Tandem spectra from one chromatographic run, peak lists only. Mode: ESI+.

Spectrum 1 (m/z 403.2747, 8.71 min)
401.2873 100
386.2756 3
385.2733 14
317.1430 4
297.3006 6
296.2957 5
283.2624 10
267.2098 5
263.1616 4
245.1872 3
227.1792 9
177.1278 3
157.1052 3
149.1327 4
145.1012 5
129.0188 5
98.9845 9
81.0701 8
74.0967 8
69.0700 3
55.0547 3

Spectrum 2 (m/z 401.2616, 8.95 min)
401.2661 100
311.2941 1
311.2493 1
297.2970 1
255.1593 1
233.1561 1
182.0907 1
177.1625 1
174.9896 1
173.1316 1
147.1171 1
135.1183 1
129.0168 1
125.0596 1
123.1167 1
111.1183 1
109.1035 1
107.0860 2
97.1002 1
96.0927 1
95.0858 1
85.1017 1
83.0835 1
81.0702 2
79.0546 1
74.0960 1
69.0695 2
57.0699 1

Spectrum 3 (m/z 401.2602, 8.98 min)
361.2408 30
311.2913 32
249.1506 28
227.1792 38
201.1641 32
182.0917 35
139.1119 58
137.0594 36
135.1161 52
133.0880 31
123.1162 35
119.0857 47
109.1008 59
107.0868 31
93.0693 50
91.0574 30
83.0832 34
81.0708 100
75.0998 36
74.0971 44
69.0345 35
59.0487 36

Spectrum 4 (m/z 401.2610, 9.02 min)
401.2661 100
333.2013 1
283.2639 1
257.1526 1
214.0841 1
189.1626 1
147.1163 1
137.0592 1
135.1153 1
119.0856 1
111.1176 1
105.0693 1
95.0857 1
81.0698 1
74.0963 1

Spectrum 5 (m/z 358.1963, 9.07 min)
342.2434 7
323.1425 5
295.1461 4
268.3007 4
245.0974 8
193.1013 4
192.1106 13
191.1070 100
161.0966 22
135.0807 22
105.0698 19
91.0548 11

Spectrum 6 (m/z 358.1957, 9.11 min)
343.2452 3
342.2419 13
323.1447 3
303.2068 3
286.1793 6
245.0960 7
219.0797 3
192.1107 17
191.1066 100
162.0981 5
161.0962 21
135.0806 20
105.0706 5
91.0540 4
81.0698 4

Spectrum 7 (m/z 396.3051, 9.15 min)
287.2384 16
205.1593 18
201.1642 31
199.1487 13
187.1490 20
177.1637 28
175.1484 13
161.1326 20
159.1165 19
157.1004 10
151.1109 13
149.1341 31
147.1166 26
135.1164 22
133.1018 18
131.0844 13
123.1173 19
121.1010 32
119.0864 11
109.1016 24
107.0858 20
105.0695 10
95.0859 27
93.0697 24
81.0699 100
79.0548 13
69.0698 17
55.0544 15

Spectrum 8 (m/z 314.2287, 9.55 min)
275.1630 3
273.1850 8
255.1758 4
149.0233 5
133.0694 5
132.0653 100
115.0583 4
114.0551 63
109.1014 4
95.0861 6
91.0546 11
89.0603 4
85.1018 5
83.0858 4
81.0703 7
71.0856 10
70.0652 7
57.0699 18
45.0334 4

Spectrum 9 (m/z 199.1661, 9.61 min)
158.1540 15
125.0021 4
115.9638 4
111.1167 10
83.0861 6
70.0739 4
69.0698 100
55.0544 21

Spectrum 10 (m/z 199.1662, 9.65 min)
176.0154 3
159.1568 6
158.1543 32
146.9607 6
133.9744 3
125.0027 8
111.1174 11
106.9917 3
102.0919 7
83.0856 9
70.0727 4
69.0701 100
55.0543 13

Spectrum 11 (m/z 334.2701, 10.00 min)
285.2220 4
267.2105 10
211.1489 5
199.1476 4
197.1337 4
185.1329 3
173.1322 5
171.1162 5
167.0553 9
161.0962 4
159.1156 4
157.1017 4
149.0447 7
145.1017 4
133.0500 3
123.1164 5
118.0730 17
117.0700 100
115.0539 3
95.0855 7
92.0576 5
91.0549 44
83.0857 4
71.0855 4

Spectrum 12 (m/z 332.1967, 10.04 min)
167.0548 3
118.0732 10
117.0701 100
98.9845 11
91.0547 49

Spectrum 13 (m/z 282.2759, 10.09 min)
159.1180 23
157.1015 18
150.0266 17
149.1326 25
149.0232 35
145.1021 18
133.1012 14
131.0853 14
128.1075 29
123.1170 14
121.1020 25
114.0908 18
111.0813 14
109.1012 23
107.0862 20
97.1011 46
95.0860 33
93.0707 28
85.1014 18
83.0858 52
83.0493 21
81.0702 55
79.0546 22
71.0858 21
69.0700 63
67.0544 31
57.0700 53
55.0541 100

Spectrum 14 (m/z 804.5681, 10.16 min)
804.5778 100
520.3633 3
502.3526 3
335.2589 3
285.2430 3
185.0765 2
184.0733 45

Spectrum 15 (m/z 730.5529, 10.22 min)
730.5624 100
520.3621 1
502.3498 1
446.3492 1
428.3345 1
184.0729 2

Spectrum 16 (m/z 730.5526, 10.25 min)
730.5621 100
502.3513 1
446.3480 1
428.3374 1
184.0732 1
89.0598 1

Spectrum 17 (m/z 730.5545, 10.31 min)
730.5616 100
626.4877 1
625.4801 2
575.5025 1
520.3658 1
502.3513 1
474.3775 1
446.3459 1
428.3362 1
184.0736 6
89.0600 1

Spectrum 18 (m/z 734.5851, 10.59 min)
734.5923 100
732.5761 19
731.5652 2
496.3621 1
474.3796 1
406.3288 1
307.2271 1
305.2104 2
285.2418 2
185.0777 1
184.0729 6

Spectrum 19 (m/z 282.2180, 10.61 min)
282.2214 100
211.1351 9
210.1276 2
203.1101 1
197.1307 1
195.1033 2
179.1803 1
176.9971 1
173.1318 1
170.0970 1
169.1031 1
150.0270 4
149.0229 5
147.1162 1
135.0981 1
134.0966 18
123.0833 1
121.1002 2
113.0612 1
106.0643 1
95.0858 1
94.0646 1
91.0517 1
83.0851 1
83.0498 1
81.0698 2
79.0545 1
57.0697 3

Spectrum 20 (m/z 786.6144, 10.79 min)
786.6245 100
784.6088 9
561.4503 4
360.2608 4
359.2581 19
311.2576 5
306.2145 12
305.2111 60
285.2426 6
285.2216 7
267.2102 6
213.1647 4
201.1637 6
184.0734 15
171.1165 3
159.1171 3
147.1165 4
135.1173 3
133.1010 5
131.0851 3
119.0853 4
107.0855 3
105.0699 3
95.0857 3
93.0706 3
91.0545 6
81.0698 4
67.0540 3

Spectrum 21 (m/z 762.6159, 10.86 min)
762.6235 98
760.6081 43
575.5027 6
573.4863 8
565.4244 4
521.4572 7
337.2709 5
336.2611 24
335.2583 100
311.2582 12
307.2253 3
306.2141 6
305.2110 24
285.2422 16
261.2213 5
231.1745 14
213.1642 7
203.1799 4
184.0729 6
147.1164 6
135.1160 4
133.1013 4
121.1017 4
93.0706 3
81.0700 5

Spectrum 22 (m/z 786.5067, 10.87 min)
784.6102 9
561.4504 15
522.4593 5
401.2673 11
360.2617 7
359.2577 28
312.2617 9
311.2581 16
306.2142 19
305.2112 100
286.2461 7
285.2419 22
285.2225 14
267.2107 11
213.1637 7
201.1636 9
185.0756 7
184.0732 37
175.1488 5
173.1326 6
159.1162 5
147.1173 5
145.1014 7
133.1009 15
93.0700 7
91.0548 10
81.0703 8
79.0538 5

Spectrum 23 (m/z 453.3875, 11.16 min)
413.2653 41
363.3628 10
345.3527 26
301.1415 10
163.1481 14
151.1480 10
149.1326 34
137.1324 18
135.1168 35
123.1170 23
121.1009 21
111.1165 19
109.1014 40
107.0858 14
97.1015 37
95.0857 63
93.0705 14
91.0395 23
85.1013 20
83.0854 47
81.0699 68
73.0284 100
71.0855 18
71.0492 85
69.0698 13
67.0544 13
57.0698 21
55.0545 12

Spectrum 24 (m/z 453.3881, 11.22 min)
413.3420 41
413.2657 33
363.3628 15
345.3527 21
201.1641 16
149.1322 39
137.1310 15
135.1166 32
125.1318 11
123.1168 39
121.1011 22
111.1166 18
109.1011 33
107.0845 16
97.1008 28
97.0648 12
95.0853 64
91.0393 38
83.0853 42
82.0734 11
81.0700 66
73.0285 95
71.0854 12
71.0491 100
69.0695 37
67.0542 19
57.0700 34
55.0541 15

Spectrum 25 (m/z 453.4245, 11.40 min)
403.3926 29
385.3870 19
203.1797 23
201.1634 40
161.1320 19
159.1168 35
149.1328 41
147.1169 18
146.1052 18
145.1011 46
137.1309 19
135.1165 34
123.1165 49
121.1013 29
119.0851 28
111.1175 19
109.1016 40
97.1013 33
95.0856 83
85.0660 21
83.0852 76
81.0700 100
72.0447 24
71.0854 19
71.0493 80
69.0701 49
67.0539 18
55.0545 21

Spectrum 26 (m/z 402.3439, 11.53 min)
402.3495 35
201.1640 10
191.1069 7
178.0944 5
177.0911 55
163.0750 9
150.0675 9
138.0668 23
137.0597 100
136.0520 17
111.1170 3
97.1010 4
85.1011 3
83.0854 8
71.0855 6
69.0701 9
57.0699 7

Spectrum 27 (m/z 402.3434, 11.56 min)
321.2575 4
201.1639 30
192.1149 4
191.1070 10
178.0950 8
177.0910 57
163.0751 11
151.0751 4
150.0668 8
138.0670 27
137.0598 100
136.0519 18
97.1006 5
85.1011 3
83.0855 13
81.0700 4
71.0859 5
69.0700 10
57.0697 12
55.0536 4

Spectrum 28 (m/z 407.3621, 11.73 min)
407.3669 32
405.3542 21
368.3885 29
283.2434 18
254.1980 19
217.1943 26
204.1832 23
203.1801 100
202.1691 22
201.1638 75
177.1644 27
173.1345 17
163.1484 19
161.1320 48
159.1156 21
149.1331 34
147.1174 73
135.1163 44
133.1012 65
123.1178 41
121.1017 42
109.1007 39
107.0865 46
95.0852 52
93.0700 27
83.0853 17
81.0695 38
67.0541 18

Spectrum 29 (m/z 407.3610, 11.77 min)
407.3664 29
323.2725 39
283.2433 22
217.1945 73
204.1829 41
203.1790 100
201.1634 53
191.1785 25
177.1630 27
175.1476 51
173.1335 38
161.1328 32
149.1318 27
147.1169 83
145.1018 25
135.1165 62
133.1011 95
121.1005 45
119.0855 47
109.1010 57
107.0855 48
105.0694 40
95.0856 64
93.0700 34
91.0546 23
83.0854 32
81.0702 70
69.0699 38

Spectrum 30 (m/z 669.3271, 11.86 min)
340.0048 100
295.3005 57
287.2390 12
285.2237 21
277.2905 27
267.2103 17
199.1476 14
175.1472 13
151.1499 24
151.1412 13
149.1308 16
141.0535 17
137.1317 26
125.1316 15
123.1171 25
111.1174 16
109.1015 53
97.1020 12
95.0857 71
85.1008 29
85.0303 14
83.0862 43
81.0698 48
71.0852 46
67.0557 21
59.0489 19
57.0698 36
46.0654 19

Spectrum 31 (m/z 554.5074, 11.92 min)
372.3470 8
354.3367 11
288.2528 8
271.2456 16
270.2426 100
227.2007 3
106.0863 5
88.0760 5

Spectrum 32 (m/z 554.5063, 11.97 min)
372.3447 6
354.3381 11
311.2939 4
288.2527 10
271.2458 17
270.2427 100
106.0854 4
88.0756 3

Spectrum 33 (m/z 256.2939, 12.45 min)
145.1788 7
144.1748 100
142.1609 3
133.0863 9
89.0561 4
87.0440 7
72.0881 3
71.0852 43
58.0729 4
57.0698 57
45.0334 11

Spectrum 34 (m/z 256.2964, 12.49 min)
256.2997 100
201.0630 1
145.1765 2
144.1744 39
99.0436 1
89.0593 7
87.0447 2
72.0900 2
71.0854 21
69.0688 2
58.0737 1
57.0701 33
45.0342 3

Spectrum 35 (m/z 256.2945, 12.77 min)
159.1172 3
145.1785 16
144.1745 100
142.1588 4
90.0629 3
89.0609 9
87.0454 6
72.0873 4
71.0856 74
69.0684 3
59.0475 4
57.0699 77
45.0336 10

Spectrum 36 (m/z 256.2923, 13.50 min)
254.2831 4
145.1771 11
144.1746 100
133.0853 4
89.0599 9
87.0433 4
71.0855 73
57.0700 60
45.0334 8

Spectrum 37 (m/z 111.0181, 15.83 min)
109.0157 7
107.0119 9
105.0137 29
103.0165 10
100.0110 46
99.0135 7
97.0277 7
97.0090 22
96.0094 87
94.0457 8
89.0043 9
87.0416 13
87.0044 100
84.0029 29
79.9951 8
77.9996 14
74.9962 12
68.9940 19
56.9662 6
55.0544 13

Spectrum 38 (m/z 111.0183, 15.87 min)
111.0222 4
109.0225 5
107.0132 8
106.0151 6
105.0143 19
104.0173 6
100.0149 4
98.0095 9
97.9318 7
97.0291 14
97.0108 20
96.0100 100
95.0113 6
94.0125 4
93.0073 11
90.9482 4
88.0232 8
88.0046 3
87.0049 68
82.9961 5
77.9990 14
69.0696 3
68.9941 9
56.9633 6
55.0556 4

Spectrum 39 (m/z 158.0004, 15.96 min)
148.9621 10
148.0179 25
135.9693 22
133.9745 56
131.9740 31
126.9679 13
125.0022 88
120.0233 15
117.9598 24
116.9745 32
115.9640 75
113.0364 13
110.9580 22
108.9589 12
106.9920 40
102.0922 12
97.9682 12
97.0079 100
92.9484 15
90.9475 11
85.0664 10
78.9963 12
74.9374 34
72.9871 10
58.0650 53
57.0700 13
56.9646 47
46.0287 12

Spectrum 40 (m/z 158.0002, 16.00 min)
148.0190 26
140.9514 14
133.9747 37
132.9754 11
131.9751 9
126.9686 19
125.0025 79
120.0229 19
116.9763 49
115.9646 27
114.9659 11
113.9636 17
110.9595 21
108.9582 11
106.9921 55
102.0917 19
97.9688 16
97.0077 100
92.9482 14
90.9478 11
78.9971 29
74.9369 27
72.9872 14
72.9368 11
63.0017 10
58.0653 43
57.0701 11
56.9648 72

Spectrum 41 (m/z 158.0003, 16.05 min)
154.9913 7
148.0184 16
133.9747 26
132.9747 10
131.9746 17
126.9689 9
125.0027 51
120.0239 17
117.9592 14
116.9763 55
115.9644 22
114.9658 8
113.9649 7
110.9593 7
108.9587 8
106.9928 43
102.0923 13
97.9684 9
97.0081 100
92.9480 11
85.0653 7
78.9973 19
74.9378 11
72.9865 12
72.9371 9
58.0652 32
57.0703 8
56.9649 37

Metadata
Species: Taonia atomaria
Instrument: LCMS q-TOF
Preparation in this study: Thallus parts dipped 5 s in MeOH, dried under N2, redissolved in MeOH; UHPLC Kinetex Phenyl-Hexyl column, Bruker QToF Impact II, positive ESI.
This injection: material: thallus surface; extract: methanol surface dip (5 s)
Data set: Taonia atomaria intrathallE project LCMS pos
